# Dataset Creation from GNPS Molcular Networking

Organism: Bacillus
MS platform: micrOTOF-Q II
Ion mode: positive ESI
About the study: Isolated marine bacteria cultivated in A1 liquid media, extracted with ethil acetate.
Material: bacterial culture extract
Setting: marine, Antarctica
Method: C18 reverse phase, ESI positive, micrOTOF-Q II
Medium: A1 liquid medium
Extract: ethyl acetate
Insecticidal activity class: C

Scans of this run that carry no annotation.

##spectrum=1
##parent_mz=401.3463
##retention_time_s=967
mz  abundance [%]
105.064  87.60
126.037  44.09
273.220  38.50
277.203  44.73
335.158  64.60
355.206  53.42
364.286  77.64
365.328  36.04
366.295  100.00
367.265  39.14
383.317  75.78
384.161  36.04
385.285  41.63
399.323  37.89

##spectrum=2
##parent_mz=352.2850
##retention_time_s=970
mz  abundance [%]
109.086  61.62
121.093  100.00
177.173  55.79
259.115  46.51
262.990  46.51
270.100  48.84
280.258  46.51
289.133  47.67
297.148  65.11
316.260  46.51
316.838  53.49
335.152  46.51
350.106  79.03
350.225  65.11

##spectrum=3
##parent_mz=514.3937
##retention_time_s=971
mz  abundance [%]
105.068  3.34
109.101  2.49
133.096  2.45
327.199  4.05
333.163  3.53
464.284  100.00
465.299  3.05
468.345  2.45
479.352  33.06
480.356  10.14
481.365  2.79
482.292  15.08
500.309  5.24
512.287  3.23

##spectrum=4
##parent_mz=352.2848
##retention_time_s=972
mz  abundance [%]
103.059  25.75
105.064  44.90
116.067  28.14
119.082  28.14
128.106  29.33
132.074  25.14
168.077  27.53
273.206  28.74
295.078  29.33
296.091  26.94
321.219  29.94
323.085  28.14
350.135  34.72
352.286  100.00

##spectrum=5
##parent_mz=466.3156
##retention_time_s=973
mz  abundance [%]
107.077  41.75
119.051  100.00
123.037  43.83
136.079  45.36
384.291  42.26
392.244  35.07
402.298  98.46
403.301  55.17
404.282  52.07
406.302  32.99
428.318  68.03
430.301  44.34
451.183  34.02
464.281  84.53

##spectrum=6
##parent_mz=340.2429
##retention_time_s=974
mz  abundance [%]
91.052  73.99
118.038  44.00
147.115  61.99
172.076  40.99
293.218  46.99
300.004  48.02
307.181  46.00
320.222  44.00
321.104  42.00
321.240  42.00
324.150  42.00
325.186  50.99
338.219  100.00
338.296  61.01

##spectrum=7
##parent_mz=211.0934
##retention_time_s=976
mz  abundance [%]
113.038  4.40
115.053  100.00
116.054  15.23
117.055  2.40
132.055  1.15
139.050  3.33
140.048  24.05
141.056  6.40
142.063  4.21
166.056  1.11
167.062  2.71
168.070  3.89
169.076  7.81
193.077  1.21

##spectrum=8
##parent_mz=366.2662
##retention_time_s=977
mz  abundance [%]
93.077  24.94
105.084  32.10
259.208  19.63
277.214  100.00
278.211  15.65
286.196  14.06
294.175  13.26
307.180  13.53
333.127  18.30
348.250  35.28
350.227  13.79
351.199  13.00
364.242  28.91
366.265  25.20

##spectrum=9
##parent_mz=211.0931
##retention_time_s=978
mz  abundance [%]
113.038  3.42
114.041  2.76
115.053  100.00
116.055  12.90
117.056  2.40
139.053  6.74
140.048  29.83
141.054  9.28
142.062  7.37
167.066  3.31
168.069  5.52
169.076  11.43
193.077  2.97
211.091  4.82

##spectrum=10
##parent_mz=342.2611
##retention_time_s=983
mz  abundance [%]
97.098  45.70
99.023  43.80
127.107  58.11
208.211  60.94
271.172  37.13
282.121  47.61
289.177  40.94
291.180  63.82
306.143  43.80
309.025  37.13
309.189  40.94
324.257  100.00
326.187  58.11
334.078  42.85

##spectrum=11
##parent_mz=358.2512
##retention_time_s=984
mz  abundance [%]
91.048  9.93
95.081  32.25
105.069  9.93
107.089  14.95
109.101  11.72
268.226  10.83
269.207  17.64
295.239  10.71
322.242  28.12
324.255  100.00
340.265  17.75
341.243  15.84
342.264  38.40
358.247  14.73

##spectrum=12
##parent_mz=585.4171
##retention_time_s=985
mz  abundance [%]
95.079  5.38
113.096  5.74
323.233  27.00
341.246  27.49
351.303  26.66
369.316  100.00
370.319  23.39
371.323  9.18
387.327  49.51
388.325  16.42
436.310  13.94
454.327  19.56
455.339  6.13
585.421  99.32

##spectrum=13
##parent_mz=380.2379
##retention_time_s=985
mz  abundance [%]
91.050  2.06
109.093  1.94
128.045  1.71
143.079  2.06
261.103  1.71
280.063  1.87
284.101  1.83
307.246  2.72
309.196  5.87
320.108  1.75
347.281  2.84
364.240  2.88
378.226  1.83
380.242  100.00

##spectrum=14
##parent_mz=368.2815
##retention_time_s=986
mz  abundance [%]
100.080  55.13
107.084  35.89
109.099  26.93
116.065  100.00
119.076  32.69
161.131  31.42
274.216  26.93
279.143  32.69
280.228  60.25
285.120  33.33
304.244  33.98
333.211  35.89
352.260  33.33
366.272  47.44

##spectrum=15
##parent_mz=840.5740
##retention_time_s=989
mz  abundance [%]
108.039  2.24
120.054  2.64
308.119  2.55
418.232  6.22
418.428  2.86
431.275  55.66
432.278  100.00
433.280  52.59
434.288  5.86
435.265  3.40
436.281  7.12
449.273  3.31
450.303  2.64
473.295  4.97

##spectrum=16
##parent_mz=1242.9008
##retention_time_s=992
mz  abundance [%]
355.263  35.89
356.265  10.57
373.274  75.63
374.277  22.52
391.282  9.34
426.321  52.83
427.324  14.94
431.279  3.91
817.583  28.76
818.582  15.98
819.591  4.79
834.609  100.00
835.612  55.47
836.615  17.22

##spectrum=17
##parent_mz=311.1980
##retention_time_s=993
mz  abundance [%]
95.078  21.84
96.085  13.95
101.055  100.00
106.067  14.73
121.096  12.10
275.197  32.10
275.303  10.79
277.214  16.05
281.040  10.27
282.121  12.37
295.218  10.27
296.242  28.69
309.190  10.79
311.199  38.43

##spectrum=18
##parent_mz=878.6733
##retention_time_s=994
mz  abundance [%]
356.269  56.10
363.299  50.54
364.298  44.70
381.315  81.35
382.313  100.00
400.325  96.04
418.342  51.66
454.358  49.12
470.383  72.22
471.381  72.02
472.385  57.03
475.331  46.92
862.645  64.31
863.650  62.89

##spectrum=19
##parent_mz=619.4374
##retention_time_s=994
mz  abundance [%]
95.079  12.24
101.054  13.64
114.091  14.69
211.144  17.83
311.187  35.50
355.263  100.00
356.266  15.04
373.273  57.71
374.273  16.61
383.331  12.24
384.327  13.64
401.340  17.48
559.259  11.71
617.314  16.09

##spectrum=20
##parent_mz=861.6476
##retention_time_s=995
mz  abundance [%]
355.265  31.86
364.301  26.59
373.269  40.45
374.276  31.30
399.326  58.15
400.320  36.01
410.276  50.15
411.298  29.64
412.178  29.91
417.336  48.75
438.320  31.03
454.339  53.17
455.233  26.59
456.276  100.00

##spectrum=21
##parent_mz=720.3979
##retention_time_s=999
mz  abundance [%]
97.025  9.47
109.096  11.05
127.033  7.73
187.076  11.51
310.188  11.85
325.111  7.07
349.127  47.90
350.129  9.00
361.253  31.88
362.260  8.23
379.261  100.00
380.263  27.71
523.301  10.85
720.397  31.42

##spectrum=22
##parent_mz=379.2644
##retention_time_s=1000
mz  abundance [%]
95.087  78.92
105.036  42.87
123.126  32.33
160.084  36.86
231.173  33.08
287.156  32.33
291.194  51.89
295.177  37.60
303.082  40.61
305.237  31.59
346.185  48.11
349.185  33.08
362.170  45.10
377.230  100.00

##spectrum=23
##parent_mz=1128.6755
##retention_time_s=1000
mz  abundance [%]
310.192  2.11
349.127  2.97
361.245  2.82
362.270  2.10
379.260  7.39
380.270  2.63
424.296  10.72
426.207  2.99
720.392  100.00
721.396  42.11
722.407  9.26
723.399  3.11
725.347  27.51
726.359  7.46

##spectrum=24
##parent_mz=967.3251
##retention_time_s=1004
mz  abundance [%]
295.092  29.27
396.261  28.78
413.236  26.34
465.832  28.78
479.166  53.17
480.176  38.04
613.314  24.88
673.212  33.18
690.227  26.34
691.237  43.41
756.283  33.67
774.271  43.41
775.285  100.00
950.296  27.81

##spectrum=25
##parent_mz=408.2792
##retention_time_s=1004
mz  abundance [%]
95.082  57.63
117.993  37.10
131.079  37.75
133.093  35.10
317.190  41.75
335.183  74.85
337.228  75.51
355.264  100.00
363.171  39.75
373.275  54.32
381.082  37.10
389.245  39.75
392.267  37.10
394.259  33.79

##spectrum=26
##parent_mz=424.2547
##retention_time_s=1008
mz  abundance [%]
107.083  16.66
289.194  100.00
290.196  23.86
317.177  25.19
335.199  27.83
353.246  34.28
355.260  83.49
364.242  82.37
371.256  57.56
373.274  69.67
389.236  28.41
406.282  24.42
407.258  25.00
422.279  41.65

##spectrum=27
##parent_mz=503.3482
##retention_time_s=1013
mz  abundance [%]
107.086  55.32
109.094  48.93
144.079  54.25
179.073  48.93
182.065  51.07
256.152  57.47
263.199  55.32
299.213  54.25
314.081  52.15
327.263  63.82
339.238  71.29
370.085  51.07
468.210  58.50
501.245  100.00

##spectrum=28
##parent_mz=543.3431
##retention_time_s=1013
mz  abundance [%]
117.069  4.27
144.078  8.95
282.113  4.00
319.054  4.20
366.293  8.14
397.201  3.66
401.181  5.22
446.173  5.49
461.207  3.93
472.290  5.97
487.186  3.80
505.352  5.15
541.339  15.80
543.335  100.00

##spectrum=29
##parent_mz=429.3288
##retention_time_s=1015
mz  abundance [%]
112.080  22.30
119.082  15.78
295.226  34.81
296.228  69.82
306.244  19.21
334.250  12.70
351.310  20.41
352.265  27.78
353.252  14.06
393.310  20.41
394.364  16.81
395.286  19.73
411.316  100.00
412.314  21.96

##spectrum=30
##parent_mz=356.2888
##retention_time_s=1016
mz  abundance [%]
93.066  32.25
105.056  24.73
130.085  31.71
265.212  100.00
266.037  29.03
279.226  27.95
280.064  25.81
294.209  24.19
312.261  25.27
324.143  34.40
338.260  52.15
339.153  29.57
339.263  36.01
340.259  75.83

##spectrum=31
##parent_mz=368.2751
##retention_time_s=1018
mz  abundance [%]
91.046  22.85
106.089  17.50
107.049  15.71
108.049  20.00
130.075  20.72
133.086  16.08
148.091  15.36
268.132  100.00
269.123  15.36
294.227  15.71
295.147  28.56
324.230  35.72
348.106  15.36
359.168  17.14

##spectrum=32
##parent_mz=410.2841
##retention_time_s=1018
mz  abundance [%]
97.069  3.29
131.079  4.97
266.124  3.51
278.171  3.73
297.207  5.63
305.106  3.44
346.274  5.63
366.197  3.95
373.261  3.88
374.185  3.51
379.067  3.51
392.267  7.97
408.271  34.42
410.281  100.00

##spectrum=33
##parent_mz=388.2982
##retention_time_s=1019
mz  abundance [%]
109.095  17.92
119.088  18.59
266.251  47.73
279.235  23.79
280.229  27.64
294.236  49.41
296.230  23.12
314.227  66.85
324.291  100.00
350.263  22.45
352.286  92.14
353.285  21.28
368.276  46.07
370.275  20.78

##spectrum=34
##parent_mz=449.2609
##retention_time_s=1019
mz  abundance [%]
105.070  10.63
109.100  13.33
118.076  9.36
135.131  9.36
147.112  10.95
321.252  12.70
358.164  9.20
381.272  10.31
390.270  8.89
414.300  67.29
415.306  25.07
416.033  9.20
447.251  9.52
449.258  100.00

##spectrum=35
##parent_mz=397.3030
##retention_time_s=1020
mz  abundance [%]
117.065  95.29
132.042  77.17
261.722  37.81
289.247  44.89
290.040  39.39
311.142  37.81
323.292  37.81
343.161  38.59
359.252  48.84
361.314  52.79
364.275  60.65
378.255  45.69
382.279  100.00
395.251  81.88

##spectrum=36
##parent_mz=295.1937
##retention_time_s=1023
mz  abundance [%]
91.036  100.00
103.052  96.19
105.065  96.19
118.944  71.17
127.052  84.62
130.104  98.10
136.104  69.23
144.077  80.81
149.097  65.38
262.111  88.50
275.200  69.23
276.201  82.71
279.111  84.62
282.043  82.71

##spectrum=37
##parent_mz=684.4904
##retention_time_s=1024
mz  abundance [%]
144.089  3.26
309.212  6.19
312.248  9.68
352.239  23.94
353.249  9.01
358.237  4.34
396.257  3.35
398.153  3.16
440.312  16.15
441.311  3.35
553.397  3.21
571.415  3.21
682.242  3.21
684.488  100.00

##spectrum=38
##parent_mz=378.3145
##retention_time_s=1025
mz  abundance [%]
95.080  1.51
98.092  10.34
106.075  1.54
155.104  1.51
281.193  1.65
287.150  1.65
295.102  1.54
332.212  1.97
342.054  1.87
343.211  2.41
356.138  1.87
358.279  1.87
376.355  6.50
378.316  100.00

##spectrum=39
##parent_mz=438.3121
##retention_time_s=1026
mz  abundance [%]
116.057  41.15
133.081  48.58
143.074  33.13
281.146  31.98
307.132  31.98
311.210  31.98
352.278  61.12
356.219  36.56
366.227  53.13
402.202  27.43
403.228  31.98
421.292  41.15
422.212  57.12
436.312  100.00

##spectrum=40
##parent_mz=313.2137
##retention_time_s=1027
mz  abundance [%]
101.054  39.99
106.048  9.36
109.094  17.98
119.082  9.17
123.116  18.16
159.065  11.56
268.244  8.81
275.243  8.81
277.075  8.62
294.210  14.87
299.114  9.36
308.965  8.81
311.193  18.53
313.215  100.00

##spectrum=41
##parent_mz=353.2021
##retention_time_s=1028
mz  abundance [%]
97.098  2.94
105.066  3.02
107.045  3.02
144.075  3.52
159.038  3.52
277.192  4.52
281.144  10.77
295.143  5.74
296.185  5.46
297.229  3.52
334.248  3.81
336.181  6.53
351.192  3.88
353.207  100.00

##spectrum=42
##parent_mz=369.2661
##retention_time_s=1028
mz  abundance [%]
105.061  75.29
107.086  77.44
120.038  44.09
121.060  49.46
267.188  45.17
289.185  49.46
290.225  47.31
306.285  55.91
312.184  79.59
316.857  47.31
335.383  51.61
355.185  49.46
358.735  46.24
367.208  100.00

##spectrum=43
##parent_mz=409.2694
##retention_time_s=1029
mz  abundance [%]
102.090  13.16
105.067  32.41
109.103  19.99
273.115  11.39
303.234  12.40
339.280  21.01
346.167  13.41
356.298  100.00
357.298  40.50
358.300  12.15
374.301  24.55
390.265  15.70
391.116  11.90
393.238  14.43

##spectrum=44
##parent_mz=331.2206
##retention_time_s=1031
mz  abundance [%]
100.074  2.39
101.055  10.50
105.071  4.71
117.063  2.39
119.074  3.46
129.077  1.99
213.150  3.98
259.161  1.95
294.204  5.52
311.186  2.10
312.239  2.21
313.211  100.00
314.214  21.80
329.103  3.02

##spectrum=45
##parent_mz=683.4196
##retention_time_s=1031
mz  abundance [%]
282.200  3.53
309.212  6.90
311.220  2.98
327.228  4.62
351.226  3.69
352.240  26.95
353.206  100.00
354.208  15.72
385.299  4.78
396.282  2.76
422.292  3.11
440.316  7.51
441.313  2.98
681.425  2.82

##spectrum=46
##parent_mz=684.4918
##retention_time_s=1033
mz  abundance [%]
309.208  4.38
313.216  1.26
327.231  1.77
352.245  6.70
353.203  23.58
354.209  3.60
355.188  2.40
396.278  4.79
397.272  1.32
438.328  2.40
440.311  11.23
553.390  4.18
682.329  1.46
684.487  100.00

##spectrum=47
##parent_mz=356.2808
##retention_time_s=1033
mz  abundance [%]
120.065  100.00
133.103  24.55
163.112  24.10
237.068  33.18
296.212  24.55
308.136  99.56
310.248  25.00
322.233  23.63
338.264  38.65
339.262  32.74
340.140  25.46
340.263  32.28
354.186  56.84
356.278  62.26

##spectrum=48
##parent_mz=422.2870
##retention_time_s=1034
mz  abundance [%]
105.067  3.21
107.049  3.95
114.099  5.16
119.077  5.89
250.089  4.15
280.073  3.68
309.194  4.29
325.224  4.55
364.244  8.51
365.248  4.35
368.288  5.69
405.260  4.22
420.259  3.68
422.282  100.00

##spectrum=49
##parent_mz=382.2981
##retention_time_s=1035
mz  abundance [%]
105.069  46.36
117.064  35.11
129.063  35.77
270.154  58.94
277.213  100.00
285.099  41.06
288.221  36.43
296.070  52.29
339.216  33.11
348.242  37.08
351.236  33.11
365.262  43.70
365.321  63.57
366.258  40.41

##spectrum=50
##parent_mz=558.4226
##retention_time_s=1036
mz  abundance [%]
117.082  65.53
118.093  50.00
121.022  41.38
133.088  63.77
291.219  79.30
308.112  50.00
337.147  41.38
405.847  47.41
487.245  42.24
494.267  68.95
495.282  80.18
510.325  42.24
541.397  100.00
556.401  77.59

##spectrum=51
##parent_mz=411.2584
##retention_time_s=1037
mz  abundance [%]
93.067  13.78
105.070  22.05
119.085  13.78
134.040  17.52
261.219  19.69
273.216  13.18
290.253  28.93
309.171  13.18
318.242  57.86
319.241  26.17
327.186  35.62
341.278  22.63
393.271  20.67
411.253  100.00

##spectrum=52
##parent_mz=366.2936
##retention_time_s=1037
mz  abundance [%]
102.093  48.81
105.063  46.43
151.091  50.00
263.099  52.38
275.061  57.14
281.238  100.00
289.189  63.10
302.244  50.00
319.234  46.43
321.133  69.05
322.248  53.57
335.153  46.43
364.158  54.76
364.283  59.52

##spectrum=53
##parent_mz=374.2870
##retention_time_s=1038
mz  abundance [%]
107.088  12.18
109.101  11.66
120.062  13.51
292.263  12.05
312.247  17.35
313.206  22.52
321.235  10.46
338.263  100.00
339.279  20.13
354.270  9.01
355.277  10.73
356.284  61.96
357.284  18.68
358.282  12.18

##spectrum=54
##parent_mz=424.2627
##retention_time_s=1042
mz  abundance [%]
119.087  3.48
121.039  2.69
259.207  3.32
277.205  3.24
343.188  6.60
351.205  3.68
352.241  2.61
353.244  2.45
355.261  4.15
364.247  9.30
371.253  5.26
373.269  2.65
422.255  26.71
424.265  100.00

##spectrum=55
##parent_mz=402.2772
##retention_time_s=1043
mz  abundance [%]
97.053  4.99
105.067  9.31
107.081  6.75
320.296  8.03
324.252  100.00
325.256  18.08
336.290  5.47
340.237  11.47
341.253  10.39
364.268  8.50
365.283  7.29
366.293  14.17
383.292  8.37
384.302  4.93

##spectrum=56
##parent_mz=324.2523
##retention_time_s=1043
mz  abundance [%]
94.060  66.19
97.102  70.62
106.061  77.96
107.074  100.00
109.107  63.27
111.109  63.27
117.058  75.04
119.075  70.62
265.169  60.31
282.049  63.27
284.035  57.39
296.214  58.85
297.210  73.54
305.169  57.39

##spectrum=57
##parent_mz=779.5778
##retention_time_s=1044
mz  abundance [%]
312.248  73.83
313.240  25.66
330.268  76.42
333.196  17.87
339.260  27.20
380.190  22.28
414.299  100.00
415.293  35.74
432.307  61.67
433.314  20.98
450.145  20.20
450.323  79.30
451.319  56.20
779.578  27.71

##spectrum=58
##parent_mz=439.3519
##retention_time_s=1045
mz  abundance [%]
99.034  33.32
112.074  100.00
146.052  36.47
297.189  33.96
298.089  33.96
321.238  33.32
339.138  38.98
360.254  42.13
379.247  39.62
387.245  61.00
393.155  30.81
401.393  35.85
420.270  46.54
422.244  40.24

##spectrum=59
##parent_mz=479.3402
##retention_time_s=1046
mz  abundance [%]
294.139  5.12
319.226  6.32
335.231  12.43
345.233  5.04
346.117  4.67
353.245  17.70
371.258  10.77
425.301  8.96
443.312  14.09
444.322  8.51
460.289  4.59
461.230  5.35
477.261  6.17
479.344  100.00

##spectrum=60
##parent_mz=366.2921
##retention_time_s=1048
mz  abundance [%]
97.059  20.26
99.077  19.21
106.076  14.73
115.074  33.94
261.202  22.90
262.178  17.90
275.197  14.48
289.186  100.00
290.192  21.31
321.214  43.95
340.147  16.85
349.250  21.31
364.098  15.26
364.245  22.36

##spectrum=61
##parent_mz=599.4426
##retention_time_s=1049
mz  abundance [%]
109.098  31.09
337.253  30.29
337.309  32.28
338.241  40.23
355.255  73.72
355.373  23.51
357.289  26.70
365.302  23.12
374.174  22.71
450.327  37.46
468.339  100.00
469.340  42.26
486.361  44.25
544.385  33.88

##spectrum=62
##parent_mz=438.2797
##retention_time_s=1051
mz  abundance [%]
95.076  1.23
98.068  1.23
115.056  1.49
277.214  1.56
293.120  1.39
295.223  2.79
306.228  1.25
374.252  1.39
378.258  14.09
379.261  4.90
405.299  2.96
420.189  1.47
436.241  2.36
438.281  100.00

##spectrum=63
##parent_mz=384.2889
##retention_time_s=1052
mz  abundance [%]
107.079  19.30
109.096  8.04
116.068  18.13
257.224  13.01
268.194  8.48
277.212  9.50
293.252  33.33
299.232  8.92
320.277  8.92
340.052  8.18
348.242  8.48
350.296  11.40
366.269  19.89
368.306  100.00

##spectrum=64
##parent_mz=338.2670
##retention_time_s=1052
mz  abundance [%]
98.038  85.52
107.084  59.71
108.955  74.22
109.098  62.93
115.051  100.00
121.100  69.37
144.041  56.44
261.004  51.63
296.182  66.15
318.060  61.30
320.152  96.82
321.271  95.15
327.068  69.37
336.251  64.52

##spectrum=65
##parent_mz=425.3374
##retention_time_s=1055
mz  abundance [%]
112.074  98.98
119.079  36.72
120.071  35.10
133.106  34.05
278.103  45.76
289.201  37.24
322.162  37.78
364.245  60.66
392.296  30.33
394.160  56.38
405.262  61.71
409.292  34.59
410.340  32.99
423.263  100.00

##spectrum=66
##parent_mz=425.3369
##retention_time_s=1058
mz  abundance [%]
95.077  72.20
104.042  34.91
107.069  43.65
109.097  46.82
142.067  41.26
157.114  35.70
292.030  38.09
310.254  44.44
324.097  61.12
338.276  61.12
355.264  42.85
372.256  54.77
407.194  43.65
423.285  100.00

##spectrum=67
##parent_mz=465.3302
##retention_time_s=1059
mz  abundance [%]
123.051  7.18
277.223  6.27
325.225  7.18
345.122  6.27
351.299  8.09
353.144  6.38
400.311  8.67
410.326  10.03
421.178  7.30
428.272  7.98
438.060  6.27
446.282  9.47
447.308  19.04
465.327  100.00

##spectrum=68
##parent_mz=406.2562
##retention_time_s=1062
mz  abundance [%]
109.068  2.47
117.083  2.47
273.178  2.75
279.222  2.92
297.176  3.20
309.212  8.47
311.098  2.92
319.175  2.53
337.216  2.58
338.214  2.53
341.292  2.86
387.259  7.69
389.289  6.06
406.252  100.00

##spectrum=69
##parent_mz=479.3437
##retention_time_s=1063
mz  abundance [%]
105.068  1.04
107.960  1.07
120.084  2.13
144.082  1.63
250.098  1.15
276.182  1.41
319.218  3.24
402.199  1.22
437.234  1.02
446.154  1.04
447.222  1.33
461.224  1.02
477.223  2.91
479.343  100.00

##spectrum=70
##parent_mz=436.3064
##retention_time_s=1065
mz  abundance [%]
92.062  23.50
104.048  32.25
105.071  27.66
110.095  30.42
120.079  100.00
145.099  25.81
287.144  31.35
339.233  29.96
372.293  43.77
376.253  31.35
385.231  47.00
390.268  24.43
399.269  35.47
434.290  41.02

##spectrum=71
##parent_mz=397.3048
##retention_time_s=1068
mz  abundance [%]
109.095  95.23
110.122  59.50
111.057  57.11
119.070  60.69
131.089  57.11
144.077  100.00
146.019  88.07
255.112  57.11
291.180  57.11
295.168  95.23
310.137  66.65
378.275  93.99
380.312  91.61
395.275  63.07

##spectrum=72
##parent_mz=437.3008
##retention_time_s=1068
mz  abundance [%]
103.053  16.33
120.076  16.33
121.086  10.83
277.221  16.33
291.185  11.81
319.181  14.17
329.237  22.44
372.277  24.80
373.280  12.79
383.220  11.81
385.232  14.76
418.264  16.33
435.273  16.93
437.297  100.00

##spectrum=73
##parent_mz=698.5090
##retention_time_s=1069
mz  abundance [%]
129.064  1.51
278.210  0.81
323.229  2.65
341.240  2.38
436.310  0.97
437.306  1.30
453.309  1.12
454.327  7.30
455.327  1.95
456.343  0.65
567.412  2.76
568.423  0.80
585.424  1.07
698.503  100.00

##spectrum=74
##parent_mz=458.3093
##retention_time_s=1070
mz  abundance [%]
112.074  31.69
113.070  12.87
114.095  10.57
129.066  20.21
132.100  12.25
299.228  35.06
309.210  32.62
327.229  100.00
328.229  20.21
421.328  10.87
423.290  20.52
439.351  48.10
440.352  29.10
442.332  10.87

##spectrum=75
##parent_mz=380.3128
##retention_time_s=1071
mz  abundance [%]
91.046  24.18
99.021  41.19
102.088  26.81
107.087  38.57
110.061  25.49
121.092  30.71
261.120  32.69
274.172  29.42
280.266  43.14
282.153  26.15
294.232  36.60
337.111  24.84
362.120  24.84
378.319  100.00

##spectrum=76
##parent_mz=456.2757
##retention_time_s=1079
mz  abundance [%]
108.046  8.91
126.111  8.33
144.082  7.15
311.150  7.62
324.244  8.09
325.159  7.39
339.141  9.26
421.331  36.94
439.352  100.00
440.149  8.21
440.360  31.05
454.162  11.37
454.290  18.76
456.273  77.73

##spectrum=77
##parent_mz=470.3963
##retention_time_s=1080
mz  abundance [%]
98.092  4.07
118.083  1.82
120.050  1.65
272.143  1.78
292.174  1.92
307.230  2.52
325.114  2.02
362.137  1.82
392.187  1.68
398.364  2.25
399.156  1.95
468.203  2.49
468.360  2.99
470.397  100.00

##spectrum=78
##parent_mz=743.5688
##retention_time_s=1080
mz  abundance [%]
326.296  9.81
352.243  13.73
368.151  6.77
384.214  6.87
400.182  8.34
411.206  6.48
413.280  8.73
414.185  7.17
415.157  6.48
416.245  7.26
453.300  6.18
454.302  9.03
467.234  8.83
743.563  100.00

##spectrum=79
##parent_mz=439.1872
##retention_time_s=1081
mz  abundance [%]
117.068  26.31
121.095  31.16
130.069  23.88
131.089  25.91
134.036  34.02
144.087  29.55
182.049  25.91
250.113  100.00
277.221  28.75
289.944  23.08
376.157  23.08
378.250  35.63
406.215  28.75
437.299  50.60

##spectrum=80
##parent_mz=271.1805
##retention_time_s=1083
mz  abundance [%]
92.977  61.41
97.057  52.85
102.045  47.15
103.074  61.41
105.076  57.15
107.081  55.71
111.108  52.85
118.062  72.82
128.072  100.00
137.135  55.71
141.076  57.15
144.128  45.71
154.006  32.85
269.206  35.71

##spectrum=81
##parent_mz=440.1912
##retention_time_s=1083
mz  abundance [%]
91.050  9.84
105.068  19.15
134.047  13.88
144.079  17.75
250.125  22.85
251.108  13.00
306.241  10.19
339.216  18.63
353.240  12.30
367.127  15.47
369.285  10.19
378.267  11.43
379.264  20.21
438.286  100.00

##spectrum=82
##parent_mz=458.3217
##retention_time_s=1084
mz  abundance [%]
126.084  8.66
264.214  3.04
282.204  18.31
299.232  19.04
300.238  3.90
309.217  39.65
310.221  6.27
327.227  100.00
328.232  13.68
329.228  3.23
423.287  7.86
439.352  7.75
440.363  4.01
456.264  2.69

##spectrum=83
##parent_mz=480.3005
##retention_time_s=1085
mz  abundance [%]
109.058  1.84
117.060  2.11
280.117  1.65
327.141  1.51
349.202  5.33
350.207  3.82
355.179  2.07
367.215  13.11
368.232  5.70
377.264  1.75
422.281  1.71
463.256  2.01
478.252  1.94
480.302  100.00

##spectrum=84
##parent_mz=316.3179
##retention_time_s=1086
mz  abundance [%]
102.057  1.46
106.082  7.02
109.098  1.25
123.107  1.46
128.061  1.16
256.212  1.12
264.222  1.19
268.155  1.22
279.223  2.10
280.137  1.46
284.074  1.46
286.158  1.09
296.246  2.80
316.320  100.00

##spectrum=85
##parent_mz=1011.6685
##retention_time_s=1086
mz  abundance [%]
281.224  7.61
309.215  31.37
310.211  6.13
327.234  24.88
328.232  14.51
346.214  6.34
422.296  11.27
423.296  12.26
440.312  25.22
441.285  13.53
480.309  6.06
553.381  6.70
572.360  9.44
1011.673  100.00

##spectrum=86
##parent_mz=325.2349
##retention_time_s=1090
mz  abundance [%]
95.094  3.79
96.048  3.88
105.067  3.38
108.042  3.46
110.059  4.37
117.069  5.77
121.100  3.96
130.064  3.38
134.058  3.46
279.069  3.96
281.179  8.16
287.032  3.96
296.208  3.46
325.234  100.00

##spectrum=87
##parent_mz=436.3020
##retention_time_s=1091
mz  abundance [%]
95.076  9.38
103.056  10.52
120.079  100.00
121.090  11.90
316.225  14.50
354.280  7.50
362.229  17.76
367.252  9.94
372.295  15.23
373.293  8.56
376.243  9.29
378.260  33.33
400.284  13.04
418.294  11.57

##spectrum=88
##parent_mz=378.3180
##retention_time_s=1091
mz  abundance [%]
91.049  67.08
107.077  26.97
120.087  23.69
121.094  38.15
129.064  25.67
246.066  24.33
268.069  32.90
287.147  28.28
290.061  27.64
305.212  26.31
322.116  24.33
345.157  28.28
358.283  100.00
376.289  53.95

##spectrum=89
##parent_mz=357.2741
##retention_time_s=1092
mz  abundance [%]
101.064  23.78
109.095  22.71
112.076  27.03
141.049  24.87
143.087  24.33
268.120  20.54
322.192  41.63
322.320  21.62
324.227  29.74
339.140  22.71
343.069  21.62
355.202  22.71
355.429  25.95
357.279  100.00

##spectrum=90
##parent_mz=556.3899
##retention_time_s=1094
mz  abundance [%]
93.066  5.56
107.082  10.78
109.106  5.62
297.152  7.75
325.234  4.43
341.281  33.08
342.278  9.33
359.292  100.00
360.290  27.59
377.306  4.90
503.332  20.19
510.140  4.43
522.374  4.43
523.246  4.37

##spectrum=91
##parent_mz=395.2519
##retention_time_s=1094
mz  abundance [%]
98.981  10.36
102.088  10.58
121.065  15.09
130.065  11.04
147.080  12.61
150.019  11.71
163.991  19.37
275.185  10.58
290.244  15.54
336.216  12.39
377.244  19.82
378.268  13.51
380.287  10.58
395.257  100.00
